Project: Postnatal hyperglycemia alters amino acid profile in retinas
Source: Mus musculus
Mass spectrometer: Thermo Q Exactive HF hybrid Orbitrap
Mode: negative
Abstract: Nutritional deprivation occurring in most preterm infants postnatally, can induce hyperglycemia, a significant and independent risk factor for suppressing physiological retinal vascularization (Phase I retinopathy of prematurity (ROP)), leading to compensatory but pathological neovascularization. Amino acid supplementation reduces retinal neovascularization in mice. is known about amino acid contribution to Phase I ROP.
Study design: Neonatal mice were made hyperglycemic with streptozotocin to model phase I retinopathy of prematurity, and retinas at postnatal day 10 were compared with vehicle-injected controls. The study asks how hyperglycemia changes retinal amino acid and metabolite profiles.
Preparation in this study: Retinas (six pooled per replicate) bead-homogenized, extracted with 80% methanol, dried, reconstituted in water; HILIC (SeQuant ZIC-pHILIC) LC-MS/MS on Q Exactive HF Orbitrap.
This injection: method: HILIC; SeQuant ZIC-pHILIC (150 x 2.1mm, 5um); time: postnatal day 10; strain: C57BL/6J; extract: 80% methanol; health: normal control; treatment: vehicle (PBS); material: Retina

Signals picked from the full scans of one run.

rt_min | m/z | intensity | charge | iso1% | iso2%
11.36 | 99.0439 | 4.5e4 | - | - | -
11.36 | 483.0564 | 3.8e4 | - | - | -
11.36 | 147.0673 | 3.2e4 | - | - | -
11.36 | 87.0439 | 3.1e4 | - | - | -
11.39 | 81.9519 | 1.5e5 | - | - | -
11.39 | 272.0886 | 1.1e5 | - | - | -
11.39 | 278.9981 | 9.9e4 | - | - | -
11.39 | 681.1210 | 9.3e4 | - | - | -
11.39 | 806.1365 | 8.8e4 | - | - | -
11.39 | 503.0428 | 6.1e4 | - | - | -
11.39 | 353.5444 | 5.5e4 | - | - | -
11.39 | 670.0517 | 5.4e4 | - | - | -
11.39 | 628.5121 | 4.7e4 | - | - | -
11.39 | 186.9975 | 4.5e4 | - | - | -
11.39 | 646.0479 | 4.1e4 | - | - | -
11.39 | 115.4429 | 3.9e4 | - | - | -
11.39 | 306.1710 | 3.7e4 | - | - | -
11.42 | 793.0718 | 1.1e5 | - | - | -
11.42 | 261.0724 | 9.1e4 | - | - | -
11.42 | 124.3861 | 7.2e4 | - | - | -
11.42 | 123.6275 | 7.0e4 | - | - | -
11.42 | 253.0131 | 6.7e4 | - | - | -
11.42 | 420.0223 | 6.4e4 | - | - | -
11.42 | 217.0822 | 6.0e4 | - | - | -
11.42 | 905.0628 | 5.8e4 | - | - | -
11.42 | 272.9994 | 5.8e4 | - | - | -
11.42 | 298.0234 | 5.8e4 | - | - | -
11.42 | 157.1311 | 5.6e4 | - | - | -
11.42 | 123.6250 | 5.5e4 | - | - | -
11.42 | 226.2672 | 5.4e4 | - | - | -
11.42 | 279.3421 | 5.4e4 | - | - | -
11.42 | 461.7698 | 5.4e4 | - | - | -
11.42 | 628.5220 | 5.2e4 | - | - | -
11.42 | 367.9896 | 5.1e4 | - | - | -
11.42 | 304.9792 | 4.0e4 | - | - | -
11.42 | 78.2933 | 3.8e4 | - | - | -
11.42 | 95.9676 | 3.8e4 | - | - | -
11.42 | 88.3861 | 3.7e4 | - | - | -
11.42 | 94.9961 | 3.2e4 | - | - | -
11.45 | 204.0504 | 9.6e4 | - | - | -
